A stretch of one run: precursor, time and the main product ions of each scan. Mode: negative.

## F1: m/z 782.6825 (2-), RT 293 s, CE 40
BEGIN PEAKS
1246.310 / 146
1085.237 / 148
1084.256 / 261
922.190 / 410
782.682 / 999
773.664 / 167
760.140 / 190
733.177 / 306
732.673 / 670
724.170 / 218
723.666 / 350
723.161 / 337
722.673 / 442
694.715 / 149
673.660 / 150
673.150 / 626
672.653 / 978
672.153 / 176
651.647 / 265
623.148 / 306
622.647 / 521
601.634 / 191
591.625 / 131
333.997 / 131
303.459 / 172
274.987 / 155
171.945 / 268
113.023 / 140
END PEAKS

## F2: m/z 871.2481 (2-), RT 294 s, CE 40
BEGIN PEAKS
820.740 / 44
789.228 / 53
788.724 / 360
788.222 / 999
738.717 / 77
738.213 / 387
707.695 / 149
707.195 / 408
567.158 / 41
545.172 / 53
405.101 / 63
387.091 / 79
383.118 / 113
243.049 / 106
225.038 / 83
221.066 / 98
181.011 / 126
161.045 / 42
153.015 / 71
139.000 / 63
END PEAKS

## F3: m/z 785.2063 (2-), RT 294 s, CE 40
BEGIN PEAKS
1535.458 / 185
1415.391 / 203
1316.345 / 118
1315.373 / 206
785.197 / 155
707.694 / 476
707.198 / 999
694.755 / 109
675.673 / 108
675.167 / 204
657.190 / 311
626.671 / 162
626.171 / 362
567.156 / 107
405.102 / 203
387.090 / 337
383.118 / 178
303.461 / 135
265.033 / 116
243.048 / 500
225.037 / 357
221.066 / 139
181.011 / 312
165.016 / 112
153.016 / 234
139.000 / 197
117.018 / 132
113.023 / 262
END PEAKS

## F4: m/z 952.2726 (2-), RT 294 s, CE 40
BEGIN PEAKS
901.767 / 56
870.250 / 98
869.749 / 462
869.248 / 999
819.744 / 146
819.241 / 213
789.223 / 51
788.725 / 149
788.223 / 368
738.221 / 53
549.146 / 51
545.173 / 48
405.103 / 75
387.092 / 88
383.119 / 106
243.049 / 99
225.037 / 88
221.066 / 106
181.010 / 99
161.044 / 47
153.017 / 49
139.000 / 54
END PEAKS

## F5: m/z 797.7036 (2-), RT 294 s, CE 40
BEGIN PEAKS
797.706 / 343
748.194 / 230
747.693 / 474
739.194 / 95
738.679 / 239
738.189 / 97
737.680 / 135
715.683 / 88
715.180 / 238
690.163 / 91
688.679 / 98
688.178 / 192
687.675 / 474
665.174 / 285
638.674 / 112
638.166 / 462
637.665 / 999
634.156 / 93
348.045 / 123
268.060 / 184
242.044 / 183
221.066 / 107
217.669 / 602
182.021 / 261
161.044 / 88
140.011 / 554
117.018 / 118
113.023 / 334
END PEAKS

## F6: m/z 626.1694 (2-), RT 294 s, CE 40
BEGIN PEAKS
626.168 / 351
576.663 / 212
576.160 / 627
566.174 / 116
565.671 / 320
545.145 / 243
526.153 / 164
516.162 / 132
515.662 / 382
515.163 / 124
495.133 / 153
484.644 / 282
384.123 / 110
383.120 / 312
243.048 / 150
221.066 / 235
181.011 / 206
179.055 / 140
161.044 / 191
153.016 / 114
141.018 / 140
139.000 / 140
119.034 / 114
117.018 / 248
113.023 / 433
101.023 / 359
99.007 / 999
89.023 / 150
END PEAKS

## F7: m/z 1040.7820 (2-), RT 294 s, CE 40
BEGIN PEAKS
1040.783 / 999
1032.274 / 146
1031.773 / 357
1023.277 / 86
1022.753 / 109
991.779 / 182
991.276 / 590
990.776 / 745
982.269 / 108
981.763 / 390
981.264 / 203
980.770 / 273
958.269 / 125
931.250 / 220
930.748 / 410
881.242 / 353
880.745 / 672
707.228 / 80
545.174 / 124
383.120 / 162
348.047 / 173
276.025 / 84
268.058 / 257
242.042 / 224
221.067 / 152
204.005 / 80
182.021 / 292
161.045 / 140
END PEAKS

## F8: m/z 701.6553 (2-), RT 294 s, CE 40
BEGIN PEAKS
1084.223 / 120
923.198 / 121
922.192 / 127
745.229 / 94
701.655 / 94
694.926 / 111
651.644 / 306
641.642 / 147
601.629 / 95
592.131 / 207
591.629 / 458
570.623 / 167
541.619 / 200
519.849 / 101
437.041 / 85
303.442 / 122
172.953 / 84
171.945 / 97
133.923 / 92
99.008 / 999
END PEAKS

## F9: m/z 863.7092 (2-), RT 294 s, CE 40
BEGIN PEAKS
863.711 / 853
854.690 / 190
813.705 / 420
804.702 / 578
804.192 / 199
803.695 / 440
760.144 / 180
754.701 / 184
754.185 / 453
753.678 / 999
732.670 / 291
704.178 / 323
703.670 / 652
622.646 / 264
555.334 / 155
538.059 / 183
383.119 / 171
224.844 / 178
224.822 / 172
184.953 / 122
171.946 / 176
END PEAKS

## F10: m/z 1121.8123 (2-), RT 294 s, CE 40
BEGIN PEAKS
1121.796 / 956
1114.024 / 192
1113.557 / 430
1113.298 / 203
1113.017 / 692
1112.787 / 358
1072.805 / 275
1072.304 / 744
1071.797 / 999
1063.290 / 200
1062.791 / 213
1062.283 / 257
1061.789 / 193
1053.292 / 164
1012.281 / 368
1011.773 / 405
962.275 / 475
961.780 / 684
709.389 / 185
439.268 / 244
383.119 / 203
303.442 / 164
268.059 / 221
242.043 / 247
221.066 / 237
199.071 / 267
182.021 / 415
158.924 / 147
END PEAKS

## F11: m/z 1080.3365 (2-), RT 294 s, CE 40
BEGIN PEAKS
1080.326 / 999
1071.819 / 105
1071.318 / 159
1031.324 / 76
1030.794 / 80
1030.296 / 213
1029.790 / 260
1021.303 / 95
1020.803 / 102
1020.308 / 146
980.285 / 140
979.782 / 158
971.297 / 127
970.800 / 429
970.304 / 658
940.293 / 100
920.297 / 116
889.777 / 208
889.277 / 365
869.280 / 117
859.270 / 73
808.250 / 74
707.227 / 170
545.172 / 248
383.119 / 446
221.066 / 330
179.055 / 89
161.044 / 160
END PEAKS

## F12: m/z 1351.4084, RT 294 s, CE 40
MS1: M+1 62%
BEGIN PEAKS
1351.406 / 907
1333.397 / 88
1252.375 / 50
1251.390 / 510
1233.379 / 102
1231.365 / 129
1131.349 / 104
1031.330 / 133
869.280 / 88
707.224 / 121
545.172 / 337
527.163 / 62
383.119 / 999
365.109 / 74
263.077 / 128
221.066 / 730
179.055 / 218
161.045 / 374
159.029 / 55
143.034 / 160
131.034 / 215
125.023 / 96
119.034 / 114
113.023 / 471
101.023 / 351
99.007 / 64
97.028 / 55
95.013 / 68
END PEAKS

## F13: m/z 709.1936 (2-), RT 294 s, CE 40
BEGIN PEAKS
829.220 / 47
695.439 / 40
658.690 / 68
626.669 / 342
626.169 / 999
576.661 / 117
576.159 / 366
545.645 / 82
545.142 / 498
405.097 / 40
387.089 / 66
383.118 / 66
243.049 / 129
225.037 / 80
221.066 / 50
195.026 / 42
181.011 / 155
153.015 / 95
139.000 / 125
117.018 / 97
113.023 / 135
101.023 / 74
99.008 / 293
END PEAKS

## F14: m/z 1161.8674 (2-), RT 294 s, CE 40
BEGIN PEAKS
1153.329 / 105
1152.833 / 253
1152.335 / 448
1112.305 / 168
1111.815 / 476
1111.322 / 999
1102.821 / 133
1102.320 / 296
1101.843 / 102
1101.341 / 147
1061.809 / 224
1061.311 / 449
1052.321 / 268
1051.829 / 429
1051.328 / 611
1021.322 / 113
1011.303 / 187
1001.325 / 150
970.800 / 237
970.303 / 345
869.282 / 136
707.226 / 216
545.172 / 312
383.119 / 580
221.066 / 497
182.021 / 147
179.055 / 120
161.044 / 241
END PEAKS

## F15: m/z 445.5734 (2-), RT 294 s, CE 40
BEGIN PEAKS
695.219 / 72
563.101 / 57
528.320 / 54
445.573 / 292
303.458 / 93
211.000 / 182
174.117 / 54
134.046 / 999
128.872 / 46
111.019 / 512
96.968 / 178
90.217 / 54
89.672 / 50
86.880 / 58
78.958 / 417
78.343 / 52
72.469 / 52
64.448 / 51
END PEAKS

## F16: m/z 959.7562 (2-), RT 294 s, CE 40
BEGIN PEAKS
1315.375 / 97
959.757 / 994
951.260 / 126
950.750 / 150
910.752 / 94
910.251 / 509
909.748 / 999
901.242 / 116
900.745 / 263
900.241 / 149
899.739 / 316
850.228 / 277
849.726 / 524
800.222 / 392
799.718 / 924
749.704 / 89
528.115 / 72
383.120 / 152
348.047 / 169
276.025 / 111
268.060 / 197
243.048 / 111
242.042 / 235
234.014 / 77
224.833 / 87
221.066 / 155
182.021 / 278
140.011 / 576
END PEAKS

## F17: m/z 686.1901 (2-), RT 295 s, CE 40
BEGIN PEAKS
1231.076 / 49
1000.158 / 53
829.216 / 77
696.957 / 74
626.673 / 271
626.169 / 999
576.663 / 188
576.159 / 583
567.154 / 67
545.142 / 547
495.131 / 77
405.100 / 153
387.093 / 102
383.118 / 85
303.467 / 70
303.432 / 104
243.048 / 184
225.037 / 111
195.028 / 68
181.011 / 255
162.175 / 48
161.044 / 49
153.016 / 149
139.000 / 181
117.018 / 102
113.023 / 235
101.023 / 111
99.007 / 516
END PEAKS

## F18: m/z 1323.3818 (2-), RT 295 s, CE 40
BEGIN PEAKS
1323.380 / 999
1314.859 / 177
1314.376 / 364
1313.872 / 476
1273.863 / 308
1273.373 / 834
1272.870 / 940
1264.875 / 86
1264.357 / 215
1263.864 / 270
1254.853 / 77
1223.830 / 108
1223.350 / 277
1222.865 / 440
1213.845 / 101
1173.357 / 71
1172.859 / 174
1154.339 / 79
992.287 / 77
830.235 / 99
707.228 / 85
668.185 / 105
545.172 / 173
506.128 / 71
383.119 / 274
242.042 / 108
221.066 / 198
182.021 / 194
END PEAKS

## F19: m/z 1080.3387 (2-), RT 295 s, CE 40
BEGIN PEAKS
1080.324 / 999
1071.814 / 119
1071.311 / 220
1070.797 / 94
1030.795 / 182
1030.294 / 409
1029.792 / 436
1021.303 / 149
1020.798 / 148
1020.311 / 104
980.282 / 220
979.784 / 286
971.298 / 127
970.800 / 417
970.303 / 606
929.777 / 97
920.788 / 92
920.294 / 112
889.778 / 144
889.276 / 341
869.278 / 140
707.226 / 200
545.172 / 263
383.119 / 501
221.066 / 356
182.022 / 112
179.055 / 92
161.045 / 175
END PEAKS

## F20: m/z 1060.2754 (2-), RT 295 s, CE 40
BEGIN PEAKS
1478.444 / 66
1060.280 / 999
1052.272 / 88
1051.779 / 300
1051.272 / 405
1042.759 / 59
1042.274 / 132
1011.281 / 51
1010.773 / 177
1010.270 / 316
1001.771 / 83
1001.272 / 125
1000.781 / 49
1000.293 / 61
992.265 / 63
960.261 / 54
951.272 / 64
950.775 / 162
950.274 / 231
869.753 / 51
869.251 / 87
383.120 / 109
268.059 / 49
242.043 / 190
221.066 / 78
217.621 / 161
182.022 / 166
161.045 / 61
END PEAKS

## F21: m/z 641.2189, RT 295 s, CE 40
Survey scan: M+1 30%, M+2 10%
BEGIN PEAKS
641.220 / 765
512.175 / 214
494.169 / 174
383.133 / 188
348.373 / 81
342.108 / 69
297.070 / 410
286.873 / 86
235.069 / 100
232.108 / 109
168.027 / 999
165.981 / 76
150.016 / 89
128.034 / 813
109.088 / 64
104.037 / 81
100.040 / 69
87.910 / 67
78.958 / 197
END PEAKS

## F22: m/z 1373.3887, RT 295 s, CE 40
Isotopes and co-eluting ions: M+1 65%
BEGIN PEAKS
1373.389 / 868
1355.373 / 206
1254.334 / 143
1253.343 / 999
1153.327 / 942
991.285 / 351
567.155 / 156
549.147 / 138
545.172 / 200
405.102 / 467
387.090 / 622
383.119 / 325
265.033 / 223
243.048 / 956
225.038 / 899
221.066 / 330
195.026 / 332
183.027 / 129
181.011 / 819
165.016 / 174
161.045 / 243
153.016 / 549
151.001 / 169
139.000 / 462
125.023 / 154
113.023 / 784
101.023 / 202
99.007 / 247
END PEAKS

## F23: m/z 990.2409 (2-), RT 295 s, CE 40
BEGIN PEAKS
1978.583 / 100
1886.029 / 111
1386.604 / 106
1025.733 / 101
990.240 / 867
981.739 / 176
981.236 / 214
941.245 / 133
940.739 / 647
940.237 / 869
931.236 / 158
907.202 / 146
890.733 / 271
890.229 / 526
880.735 / 137
716.163 / 89
695.994 / 127
383.119 / 124
317.264 / 89
303.433 / 185
268.059 / 146
242.042 / 370
192.738 / 76
182.021 / 552
158.444 / 102
140.010 / 999
137.244 / 90
END PEAKS

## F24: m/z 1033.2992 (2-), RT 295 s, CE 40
BEGIN PEAKS
951.283 / 90
950.770 / 460
950.276 / 999
900.782 / 140
900.272 / 264
869.753 / 177
869.254 / 268
545.176 / 58
387.090 / 112
383.119 / 182
265.032 / 64
243.048 / 95
225.038 / 91
224.837 / 75
221.066 / 119
187.086 / 43
181.011 / 123
165.706 / 45
159.048 / 46
153.016 / 84
END PEAKS

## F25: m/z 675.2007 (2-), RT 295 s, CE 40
BEGIN PEAKS
869.279 / 79
707.224 / 171
675.199 / 238
666.196 / 95
615.177 / 125
565.671 / 285
565.169 / 999
545.172 / 283
544.165 / 80
535.158 / 168
515.660 / 83
515.161 / 357
484.644 / 114
484.142 / 466
463.639 / 74
463.138 / 237
454.132 / 187
383.119 / 408
382.112 / 77
221.066 / 300
179.055 / 135
161.045 / 154
143.034 / 80
131.034 / 101
119.034 / 106
113.023 / 278
101.023 / 230
99.007 / 867
END PEAKS

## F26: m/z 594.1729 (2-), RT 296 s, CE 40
BEGIN PEAKS
869.283 / 92
807.241 / 107
707.227 / 94
594.173 / 59
545.173 / 208
484.645 / 185
484.143 / 527
463.139 / 105
454.133 / 79
434.137 / 66
403.116 / 117
383.119 / 362
382.614 / 56
382.111 / 166
373.106 / 51
301.085 / 48
263.077 / 66
221.066 / 221
179.055 / 92
161.045 / 115
134.046 / 55
131.034 / 64
119.034 / 124
113.023 / 192
101.023 / 195
99.007 / 999
89.023 / 106
85.028 / 69
END PEAKS

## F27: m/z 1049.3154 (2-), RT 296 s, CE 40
BEGIN PEAKS
1049.310 / 999
1040.809 / 70
1040.305 / 94
1031.319 / 68
1000.305 / 134
999.806 / 631
999.305 / 996
990.802 / 122
990.301 / 191
989.282 / 79
939.777 / 69
939.280 / 138
889.778 / 281
889.276 / 557
869.277 / 162
859.266 / 95
839.271 / 95
808.750 / 132
808.250 / 288
778.240 / 76
727.220 / 70
707.226 / 211
545.172 / 300
383.119 / 530
263.077 / 84
221.066 / 384
179.055 / 92
161.044 / 173
END PEAKS

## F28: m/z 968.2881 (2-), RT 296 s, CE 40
BEGIN PEAKS
968.290 / 738
959.284 / 133
919.275 / 156
918.780 / 594
918.279 / 999
909.779 / 116
909.273 / 251
869.279 / 184
859.259 / 81
858.758 / 83
858.256 / 142
808.750 / 377
808.250 / 759
787.245 / 81
778.240 / 110
758.241 / 147
727.725 / 165
727.223 / 438
707.226 / 240
706.220 / 98
697.214 / 110
545.172 / 307
383.119 / 567
263.077 / 89
221.066 / 408
179.055 / 114
161.044 / 215
143.034 / 93
END PEAKS

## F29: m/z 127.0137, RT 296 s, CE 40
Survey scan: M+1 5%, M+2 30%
BEGIN PEAKS
127.014 / 999
101.945 / 37
99.008 / 43
86.024 / 81
85.028 / 57
83.049 / 34
64.957 / 33
62.908 / 34
END PEAKS

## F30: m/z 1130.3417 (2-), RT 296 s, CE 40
BEGIN PEAKS
1130.342 / 916
1121.837 / 75
1121.337 / 119
1081.330 / 141
1080.829 / 568
1080.332 / 999
1071.819 / 100
1071.320 / 176
1031.323 / 63
1021.317 / 57
1020.314 / 171
971.308 / 55
970.801 / 225
970.304 / 437
889.776 / 104
889.277 / 182
869.281 / 139
707.223 / 175
689.224 / 58
545.171 / 284
527.159 / 65
485.153 / 57
383.119 / 456
263.076 / 58
221.066 / 320
218.108 / 133
179.055 / 90
161.044 / 157
END PEAKS

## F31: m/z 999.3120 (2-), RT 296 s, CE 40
BEGIN PEAKS
990.789 / 168
990.284 / 250
949.767 / 258
949.268 / 580
948.767 / 612
940.274 / 154
939.770 / 187
939.286 / 186
899.258 / 266
898.757 / 392
890.275 / 188
889.776 / 652
889.276 / 999
869.276 / 175
859.265 / 128
848.748 / 192
839.764 / 141
839.266 / 245
808.751 / 274
808.250 / 575
778.234 / 130
707.227 / 260
545.172 / 339
383.119 / 643
221.066 / 532
182.021 / 135
161.044 / 269
140.011 / 356
END PEAKS

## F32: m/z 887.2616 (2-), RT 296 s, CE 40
BEGIN PEAKS
887.257 / 611
878.254 / 126
869.275 / 147
837.753 / 450
837.253 / 961
828.750 / 113
828.247 / 302
777.231 / 205
727.724 / 305
727.223 / 999
707.227 / 269
706.217 / 95
697.209 / 102
677.213 / 183
646.695 / 162
646.196 / 568
625.191 / 178
616.182 / 137
565.168 / 93
545.173 / 354
544.163 / 85
383.119 / 530
263.078 / 79
221.066 / 392
179.055 / 136
161.044 / 202
143.034 / 100
131.034 / 127
END PEAKS

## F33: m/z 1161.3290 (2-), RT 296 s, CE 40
BEGIN PEAKS
1161.330 / 996
1152.807 / 109
1152.320 / 286
1151.826 / 281
1111.808 / 311
1111.316 / 797
1110.819 / 999
1102.311 / 177
1101.812 / 250
1061.814 / 156
1061.311 / 404
1060.809 / 575
1051.813 / 174
1051.323 / 157
1011.300 / 121
1010.804 / 172
992.284 / 87
869.280 / 86
830.236 / 108
707.225 / 134
668.181 / 120
545.172 / 195
506.130 / 78
383.119 / 333
242.043 / 139
221.066 / 273
182.021 / 192
161.044 / 147
END PEAKS

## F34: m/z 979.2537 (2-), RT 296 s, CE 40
BEGIN PEAKS
1316.399 / 69
979.257 / 999
970.748 / 224
970.252 / 331
961.248 / 79
929.744 / 162
929.243 / 333
920.240 / 99
919.768 / 69
919.259 / 151
869.748 / 259
869.250 / 570
819.743 / 72
819.241 / 121
788.728 / 76
788.222 / 197
719.196 / 55
545.172 / 55
387.090 / 59
383.121 / 95
243.049 / 84
242.043 / 115
225.038 / 62
221.067 / 91
182.021 / 150
181.011 / 86
161.045 / 73
140.011 / 486
END PEAKS

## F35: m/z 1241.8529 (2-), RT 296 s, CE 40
BEGIN PEAKS
1241.855 / 999
1233.838 / 152
1233.339 / 263
1232.850 / 371
1192.828 / 301
1192.341 / 908
1191.850 / 971
1183.828 / 79
1183.334 / 201
1182.847 / 295
1172.834 / 94
1142.821 / 148
1142.333 / 373
1141.839 / 497
1132.830 / 114
1092.323 / 104
1091.832 / 147
992.284 / 74
830.231 / 89
707.227 / 105
668.178 / 100
545.171 / 158
506.131 / 81
383.119 / 293
268.059 / 73
242.043 / 122
221.066 / 233
182.021 / 191
END PEAKS

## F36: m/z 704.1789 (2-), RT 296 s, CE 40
BEGIN PEAKS
1373.409 / 846
970.326 / 469
634.070 / 450
626.172 / 763
552.830 / 440
549.152 / 537
545.147 / 793
505.125 / 559
387.093 / 618
363.664 / 415
285.101 / 474
243.049 / 744
225.122 / 368
225.039 / 713
224.929 / 475
224.828 / 574
181.011 / 999
171.455 / 376
169.484 / 421
143.221 / 449
127.997 / 436
125.066 / 427
113.023 / 748
101.023 / 489
99.007 / 802
END PEAKS

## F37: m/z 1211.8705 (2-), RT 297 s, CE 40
BEGIN PEAKS
1211.881 / 999
1193.331 / 213
1162.340 / 217
1161.852 / 560
1161.359 / 705
1152.354 / 117
1092.290 / 190
1091.294 / 643
1051.840 / 147
1051.331 / 287
991.277 / 391
970.302 / 125
869.272 / 100
829.225 / 152
707.226 / 139
667.171 / 118
567.153 / 116
549.146 / 119
545.172 / 220
405.101 / 242
387.090 / 270
383.119 / 422
265.033 / 126
243.048 / 276
225.038 / 264
221.066 / 303
218.718 / 157
181.011 / 347
END PEAKS

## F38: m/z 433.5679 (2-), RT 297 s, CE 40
BEGIN PEAKS
433.569 / 62
322.445 / 70
320.696 / 58
303.465 / 62
219.854 / 63
217.987 / 669
211.002 / 133
151.096 / 57
134.046 / 84
129.581 / 56
111.019 / 999
102.833 / 51
96.968 / 127
93.378 / 61
78.958 / 464
70.167 / 54
END PEAKS

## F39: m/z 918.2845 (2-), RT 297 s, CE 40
BEGIN PEAKS
918.274 / 815
909.264 / 168
869.277 / 118
868.240 / 264
867.740 / 414
858.750 / 104
858.261 / 139
818.234 / 143
817.729 / 284
808.749 / 522
808.250 / 999
778.241 / 148
767.723 / 106
758.737 / 105
758.242 / 280
727.723 / 227
727.223 / 686
707.226 / 208
706.216 / 106
697.212 / 133
646.199 / 110
545.171 / 274
383.119 / 552
221.066 / 401
179.055 / 108
161.045 / 242
140.011 / 263
131.034 / 107
END PEAKS

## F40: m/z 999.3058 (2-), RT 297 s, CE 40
BEGIN PEAKS
990.279 / 243
989.772 / 155
949.765 / 269
949.265 / 788
948.766 / 999
940.271 / 183
939.765 / 192
899.762 / 155
899.258 / 485
898.757 / 508
890.273 / 134
889.774 / 487
889.276 / 706
849.252 / 156
848.748 / 298
839.269 / 169
808.750 / 206
808.250 / 414
707.227 / 222
668.182 / 135
545.171 / 342
383.119 / 524
242.043 / 182
221.066 / 504
217.891 / 154
182.021 / 210
161.044 / 221
140.011 / 512
END PEAKS

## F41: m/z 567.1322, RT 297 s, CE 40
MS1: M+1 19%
BEGIN PEAKS
567.134 / 999
438.093 / 214
420.080 / 127
319.053 / 80
301.041 / 353
247.072 / 151
168.027 / 73
150.017 / 326
146.045 / 73
143.836 / 68
136.039 / 182
132.874 / 75
128.034 / 535
113.023 / 84
99.008 / 93
78.958 / 185
76.042 / 64
END PEAKS

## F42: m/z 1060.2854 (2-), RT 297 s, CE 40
BEGIN PEAKS
1478.456 / 62
1060.283 / 999
1052.276 / 73
1051.780 / 229
1051.275 / 388
1042.768 / 69
1010.769 / 105
1010.268 / 242
1001.274 / 107
1000.785 / 79
1000.285 / 146
960.260 / 70
951.267 / 76
950.774 / 250
950.275 / 513
900.269 / 77
869.739 / 103
869.253 / 197
545.174 / 62
405.100 / 63
387.090 / 59
383.119 / 131
243.048 / 87
242.043 / 144
221.493 / 102
221.066 / 105
182.021 / 133
181.010 / 72
END PEAKS

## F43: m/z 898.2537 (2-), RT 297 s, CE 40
BEGIN PEAKS
889.749 / 57
889.252 / 64
838.738 / 83
838.236 / 165
789.232 / 87
788.722 / 427
788.223 / 999
738.720 / 132
738.215 / 236
707.700 / 131
707.195 / 447
567.155 / 63
549.146 / 40
545.174 / 71
405.102 / 97
387.090 / 94
383.121 / 131
243.050 / 144
225.039 / 79
221.067 / 107
219.553 / 62
219.527 / 145
195.027 / 60
181.011 / 141
153.016 / 67
139.001 / 102
END PEAKS

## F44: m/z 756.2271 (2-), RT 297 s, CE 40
BEGIN PEAKS
869.278 / 117
756.227 / 443
747.219 / 106
707.226 / 180
696.204 / 99
646.697 / 361
646.196 / 999
625.192 / 94
616.185 / 107
596.688 / 126
596.188 / 307
565.671 / 165
565.170 / 539
545.172 / 253
544.164 / 198
535.158 / 164
515.161 / 90
484.142 / 83
463.137 / 69
383.119 / 413
263.076 / 80
221.066 / 282
218.388 / 69
179.055 / 102
161.044 / 165
143.034 / 67
131.034 / 83
113.023 / 234
END PEAKS

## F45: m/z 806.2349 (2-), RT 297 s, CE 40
BEGIN PEAKS
869.279 / 180
806.237 / 466
797.229 / 100
756.726 / 343
756.226 / 815
747.726 / 102
747.221 / 264
707.225 / 264
696.204 / 183
646.698 / 259
646.197 / 999
625.190 / 115
616.185 / 142
596.186 / 227
565.671 / 174
565.169 / 604
545.172 / 391
544.164 / 233
535.159 / 149
484.141 / 80
383.119 / 480
263.077 / 110
221.066 / 394
179.055 / 127
161.044 / 199
143.034 / 96
131.034 / 93
113.023 / 305
END PEAKS

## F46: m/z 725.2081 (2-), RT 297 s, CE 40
BEGIN PEAKS
869.278 / 112
725.204 / 240
707.223 / 253
675.695 / 182
675.200 / 517
666.195 / 188
615.175 / 146
565.672 / 290
565.169 / 999
545.175 / 303
544.160 / 169
535.160 / 185
515.164 / 243
485.151 / 80
484.643 / 85
484.143 / 447
463.136 / 313
454.134 / 119
383.119 / 513
221.411 / 97
221.066 / 313
179.055 / 105
161.045 / 189
143.034 / 121
131.034 / 82
119.033 / 87
113.023 / 251
101.023 / 190
END PEAKS

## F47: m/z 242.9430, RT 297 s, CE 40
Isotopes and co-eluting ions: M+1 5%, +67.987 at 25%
BEGIN PEAKS
174.955 / 999
146.960 / 712
118.965 / 146
END PEAKS

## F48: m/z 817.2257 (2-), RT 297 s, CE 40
BEGIN PEAKS
817.219 / 164
808.225 / 58
757.703 / 56
757.198 / 142
708.199 / 78
707.695 / 270
707.332 / 61
707.195 / 999
657.693 / 60
657.189 / 246
626.671 / 117
626.170 / 324
567.152 / 74
405.102 / 92
387.092 / 93
383.120 / 89
243.048 / 123
225.037 / 77
221.066 / 58
218.534 / 277
181.011 / 168
161.044 / 67
153.016 / 94
139.000 / 88
117.018 / 77
113.023 / 145
END PEAKS

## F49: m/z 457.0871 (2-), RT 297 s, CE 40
BEGIN PEAKS
836.880 / 97
789.150 / 120
756.125 / 100
518.274 / 104
479.511 / 95
421.660 / 103
400.622 / 86
273.164 / 100
222.329 / 338
194.208 / 85
151.109 / 78
134.046 / 473
125.034 / 999
78.958 / 311
77.340 / 74
76.231 / 70
72.581 / 81
END PEAKS

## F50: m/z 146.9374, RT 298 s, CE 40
BEGIN PEAKS
118.965 / 613
108.010 / 239
102.948 / 688
87.924 / 336
68.995 / 999
END PEAKS

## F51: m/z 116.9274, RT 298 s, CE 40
BEGIN PEAKS
116.928 / 999
100.925 / 19
99.925 / 173
73.028 / 16
END PEAKS

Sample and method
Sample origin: Edwardsiella tarda
Instrument: Agilent 6470A
Sample: medium: M9 minimal medium; treatment: exogenous L-arginine; strain: ATCC 15947; material: Bacterial cells; time: 5 h; sample source: Wild-type
Data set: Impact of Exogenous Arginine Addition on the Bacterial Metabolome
